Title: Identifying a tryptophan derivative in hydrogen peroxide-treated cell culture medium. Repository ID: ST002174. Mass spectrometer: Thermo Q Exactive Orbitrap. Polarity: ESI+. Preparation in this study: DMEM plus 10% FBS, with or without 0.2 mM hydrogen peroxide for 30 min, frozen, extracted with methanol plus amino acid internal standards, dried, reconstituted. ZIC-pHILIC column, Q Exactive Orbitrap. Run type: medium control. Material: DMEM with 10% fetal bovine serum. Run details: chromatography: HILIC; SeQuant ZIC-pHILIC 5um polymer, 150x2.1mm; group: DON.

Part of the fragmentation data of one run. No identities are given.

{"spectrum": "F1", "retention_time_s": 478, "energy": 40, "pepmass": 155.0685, "msms": {"55.974": 15, "59.054": 63, "59.060": 50, "60.057": 35, "62.015": 33, "63.018": 74, "86.107": 14, "106.062": 17, "108.060": 100, "108.067": 48, "137.045": 81, "138.048": 38, "150.845": 13}}

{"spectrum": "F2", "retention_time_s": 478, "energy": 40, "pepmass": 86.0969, "msms": {"55.991": 5, "70.066": 100, "71.380": 6, "74.460": 6, "80.711": 5, "84.295": 5}}

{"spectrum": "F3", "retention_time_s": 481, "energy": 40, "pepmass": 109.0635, "msms": {"59.333": 4, "60.057": 51, "63.018": 100, "74.362": 4, "104.128": 4}}

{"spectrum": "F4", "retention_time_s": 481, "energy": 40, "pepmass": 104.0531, "msms": {"56.050": 34, "61.011": 100, "92.120": 6, "97.912": 6}}

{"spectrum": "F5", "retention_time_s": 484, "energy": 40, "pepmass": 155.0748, "msms": {"59.054": 77, "59.060": 63, "60.057": 41, "62.015": 33, "63.018": 82, "93.130": 11, "106.062": 19, "108.060": 100, "108.067": 36, "109.063": 20, "137.046": 73, "138.048": 25, "146.844": 10}}

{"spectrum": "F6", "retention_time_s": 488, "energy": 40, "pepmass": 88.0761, "msms": {"55.319": 12, "58.913": 14, "71.069": 100, "78.045": 13, "85.663": 15}}

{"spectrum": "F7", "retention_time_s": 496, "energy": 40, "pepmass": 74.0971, "msms": {"53.835": 3, "62.660": 3, "74.097": 100}}

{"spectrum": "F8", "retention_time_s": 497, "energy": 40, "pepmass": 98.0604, "msms": {"68.050": 26, "70.062": 20, "70.066": 100, "98.060": 80}}

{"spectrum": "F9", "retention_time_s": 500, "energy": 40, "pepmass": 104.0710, "msms": {"54.109": 89, "61.537": 100, "72.954": 90, "81.764": 85, "86.061": 96}}

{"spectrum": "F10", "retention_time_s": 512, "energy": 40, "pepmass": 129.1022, "msms": {"52.775": 3, "56.778": 3, "80.348": 3, "100.532": 3, "112.100": 89, "129.102": 100}}

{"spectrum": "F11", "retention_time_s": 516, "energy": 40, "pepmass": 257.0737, "msms": {"50.903": 5, "110.072": 21, "157.080": 7, "186.938": 8, "218.062": 19, "218.088": 18, "239.112": 11, "257.074": 100}}

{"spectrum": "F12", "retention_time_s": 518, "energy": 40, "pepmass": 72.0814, "msms": {"51.293": 1, "53.039": 3, "53.308": 1, "55.055": 100, "56.050": 5, "57.058": 30, "72.081": 55}}

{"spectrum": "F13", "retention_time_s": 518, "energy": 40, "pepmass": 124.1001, "msms": {"59.068": 20, "77.092": 100, "124.100": 1}}

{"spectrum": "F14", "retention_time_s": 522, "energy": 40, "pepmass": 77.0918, "msms": {"56.013": 1, "57.053": 3, "59.068": 100, "60.057": 2, "61.065": 20, "75.196": 2, "77.092": 50}}

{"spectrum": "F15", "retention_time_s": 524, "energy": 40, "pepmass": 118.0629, "msms": {"53.039": 1, "55.055": 20, "57.058": 1, "72.081": 100, "98.067": 1, "98.074": 1}}

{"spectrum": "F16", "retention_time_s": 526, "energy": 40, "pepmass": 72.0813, "msms": {"51.677": 2, "54.042": 4, "55.055": 28, "56.058": 100, "57.058": 7, "58.055": 6, "58.061": 18, "68.604": 2}}

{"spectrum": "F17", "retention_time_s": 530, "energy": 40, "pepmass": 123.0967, "msms": {"58.065": 31, "59.068": 7, "68.012": 7, "76.088": 100, "77.092": 15}}

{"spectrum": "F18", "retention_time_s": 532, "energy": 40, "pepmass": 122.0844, "msms": {"52.124": 2, "65.469": 2, "75.076": 100, "83.191": 2, "115.181": 2, "122.085": 17}}

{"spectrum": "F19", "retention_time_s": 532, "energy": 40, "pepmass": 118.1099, "msms": {"55.055": 19, "57.058": 1, "72.081": 100}}

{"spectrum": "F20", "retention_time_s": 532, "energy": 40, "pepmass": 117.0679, "msms": {"70.066": 2, "71.063": 100, "117.068": 18}}

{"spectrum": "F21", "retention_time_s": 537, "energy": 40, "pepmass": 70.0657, "msms": {"68.050": 2, "70.066": 100}}

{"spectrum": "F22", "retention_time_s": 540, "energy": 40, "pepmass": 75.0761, "msms": {"73.061": 2, "75.076": 100}}

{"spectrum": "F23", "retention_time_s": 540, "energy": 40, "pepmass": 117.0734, "msms": {"70.066": 2, "71.063": 100}}

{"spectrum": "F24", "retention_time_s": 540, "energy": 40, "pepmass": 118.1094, "msms": {"55.055": 23, "57.058": 2, "59.050": 1, "72.081": 100, "97.966": 1}}

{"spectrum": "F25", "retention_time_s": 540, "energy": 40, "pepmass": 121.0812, "msms": {"74.073": 100, "74.079": 51, "75.076": 10, "121.080": 17}}

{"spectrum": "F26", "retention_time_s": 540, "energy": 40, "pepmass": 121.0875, "msms": {"50.920": 7, "74.073": 100, "74.079": 77, "75.076": 23, "121.089": 10}}

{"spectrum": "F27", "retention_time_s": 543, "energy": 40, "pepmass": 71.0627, "msms": {"69.047": 1, "71.063": 100}}

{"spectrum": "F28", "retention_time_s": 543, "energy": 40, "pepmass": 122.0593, "msms": {"75.076": 100}}

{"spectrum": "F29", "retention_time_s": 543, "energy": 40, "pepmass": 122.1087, "msms": {"75.076": 100, "93.515": 1}}

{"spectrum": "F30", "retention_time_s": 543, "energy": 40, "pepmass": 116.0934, "msms": {"68.009": 6, "70.066": 100, "71.085": 6, "104.144": 6, "110.871": 6}}

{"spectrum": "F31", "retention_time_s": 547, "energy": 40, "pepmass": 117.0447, "msms": {"70.066": 2, "71.063": 100}}

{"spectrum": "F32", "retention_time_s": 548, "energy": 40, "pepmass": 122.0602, "msms": {"75.076": 100}}

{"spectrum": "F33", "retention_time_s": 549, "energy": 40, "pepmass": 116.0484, "msms": {"70.066": 100, "101.303": 1}}

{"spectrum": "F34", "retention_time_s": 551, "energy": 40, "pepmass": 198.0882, "msms": {"87.453": 11, "100.112": 100, "198.089": 28}}

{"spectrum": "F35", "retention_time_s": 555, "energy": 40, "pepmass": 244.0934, "msms": {"50.201": 29, "72.081": 100, "74.413": 28, "120.463": 26, "185.803": 26, "200.648": 29, "219.425": 94}}

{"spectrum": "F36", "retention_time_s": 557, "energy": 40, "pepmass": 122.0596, "msms": {"75.076": 100}}

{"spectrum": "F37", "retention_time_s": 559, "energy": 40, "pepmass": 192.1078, "msms": {"98.078": 44, "101.070": 20, "114.072": 5, "120.834": 3, "127.076": 25, "130.068": 26, "145.100": 100, "156.074": 17, "157.083": 3, "174.085": 70, "192.108": 8}}

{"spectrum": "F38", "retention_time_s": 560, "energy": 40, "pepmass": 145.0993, "msms": {"50.946": 2, "70.056": 5, "98.078": 100, "114.073": 8, "127.076": 40, "145.099": 68}}

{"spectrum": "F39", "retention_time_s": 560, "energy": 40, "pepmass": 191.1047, "msms": {"97.075": 40, "98.078": 26, "133.846": 29, "144.096": 100, "173.082": 55, "174.079": 25, "186.938": 33}}

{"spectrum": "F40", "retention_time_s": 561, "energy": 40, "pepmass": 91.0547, "msms": {"50.257": 9, "52.190": 9, "65.039": 24, "91.055": 100}}

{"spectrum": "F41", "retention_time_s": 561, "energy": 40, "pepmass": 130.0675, "msms": {"57.052": 12, "57.071": 11, "101.070": 100, "112.053": 10, "130.067": 34}}

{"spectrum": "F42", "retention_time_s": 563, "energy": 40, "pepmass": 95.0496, "msms": {"54.367": 37, "62.346": 40, "62.636": 42, "62.649": 36, "95.050": 100}}

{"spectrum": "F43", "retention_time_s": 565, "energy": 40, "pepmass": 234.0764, "msms": {"112.074": 29, "133.845": 24, "144.993": 75, "226.193": 28, "234.076": 100}}

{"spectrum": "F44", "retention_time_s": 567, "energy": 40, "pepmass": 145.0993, "msms": {"60.082": 60, "66.098": 15, "85.104": 14, "87.045": 100, "110.894": 17}}

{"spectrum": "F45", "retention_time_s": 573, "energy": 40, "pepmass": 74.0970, "msms": {"50.552": 3, "50.916": 3, "56.158": 3, "63.388": 3, "68.585": 3, "74.097": 100}}

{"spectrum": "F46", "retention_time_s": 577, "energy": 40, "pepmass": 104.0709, "msms": {"50.945": 83, "56.549": 100, "100.531": 95}}

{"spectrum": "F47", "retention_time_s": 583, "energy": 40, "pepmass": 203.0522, "msms": {"70.066": 19, "84.081": 13, "109.003": 9, "112.112": 14, "129.139": 16, "133.838": 8, "203.052": 100}}

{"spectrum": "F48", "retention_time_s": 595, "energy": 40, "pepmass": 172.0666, "msms": {"51.068": 4, "60.057": 37, "77.028": 100, "78.037": 16, "107.066": 8, "133.915": 4, "154.043": 11, "172.067": 18}}

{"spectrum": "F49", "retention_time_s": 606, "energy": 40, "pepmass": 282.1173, "msms": {"54.778": 16, "75.252": 20, "106.824": 22, "112.680": 16, "120.066": 44, "128.790": 16, "199.065": 15, "217.572": 100}}

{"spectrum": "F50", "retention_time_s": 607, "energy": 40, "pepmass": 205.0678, "msms": {"61.622": 67, "88.356": 95, "92.325": 72, "92.727": 63, "102.327": 71, "128.442": 65, "157.081": 98, "205.068": 100}}

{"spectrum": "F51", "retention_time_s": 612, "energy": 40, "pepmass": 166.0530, "msms": {"51.580": 25, "70.015": 25, "88.600": 26, "95.061": 100, "133.842": 29}}

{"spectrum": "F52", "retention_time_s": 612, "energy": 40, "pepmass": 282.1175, "msms": {"120.066": 100, "121.841": 39, "164.124": 41, "236.801": 44}}

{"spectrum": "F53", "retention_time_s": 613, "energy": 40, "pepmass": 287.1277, "msms": {"55.058": 40, "78.068": 45, "125.076": 100, "128.040": 40, "156.164": 43, "157.166": 38, "287.127": 50}}

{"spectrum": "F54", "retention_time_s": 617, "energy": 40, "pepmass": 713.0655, "msms": {"57.049": 45, "149.833": 58, "279.234": 48, "338.051": 100, "340.049": 68, "353.425": 77, "381.753": 53, "391.050": 60}}

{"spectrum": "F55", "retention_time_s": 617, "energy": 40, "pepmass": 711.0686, "msms": {"74.909": 19, "104.075": 24, "177.044": 45, "179.041": 31, "182.009": 22, "186.944": 23, "191.941": 19, "201.841": 19, "217.083": 68, "217.110": 85, "226.194": 32, "259.104": 21, "283.050": 24, "285.048": 51, "336.052": 30, "338.050": 100, "338.090": 22, "340.047": 33, "391.052": 30, "430.979": 21}}

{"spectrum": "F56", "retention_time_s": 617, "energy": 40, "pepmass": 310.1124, "msms": {"54.399": 31, "62.660": 36, "71.064": 30, "80.418": 33, "88.324": 29, "91.367": 28, "107.224": 31, "115.411": 48, "133.844": 38, "148.782": 33, "156.778": 31, "211.833": 33, "220.377": 100}}

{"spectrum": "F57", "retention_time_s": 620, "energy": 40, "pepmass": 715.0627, "msms": {"121.157": 23, "179.040": 47, "218.094": 100, "235.983": 23, "279.261": 30, "338.048": 55, "340.048": 68, "345.759": 26, "395.045": 41, "628.365": 30, "679.317": 28}}

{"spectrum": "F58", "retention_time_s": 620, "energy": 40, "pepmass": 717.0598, "msms": {"87.929": 90, "125.031": 74, "157.078": 81, "172.946": 84, "279.269": 86, "628.330": 100}}

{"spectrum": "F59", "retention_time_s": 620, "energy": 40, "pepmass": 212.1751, "msms": {"52.299": 11, "63.727": 12, "78.266": 14, "88.076": 30, "96.572": 13, "133.844": 12, "212.176": 100}}

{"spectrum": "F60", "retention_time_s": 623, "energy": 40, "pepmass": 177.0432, "msms": {"75.982": 11, "76.020": 14, "101.068": 100, "132.095": 14}}
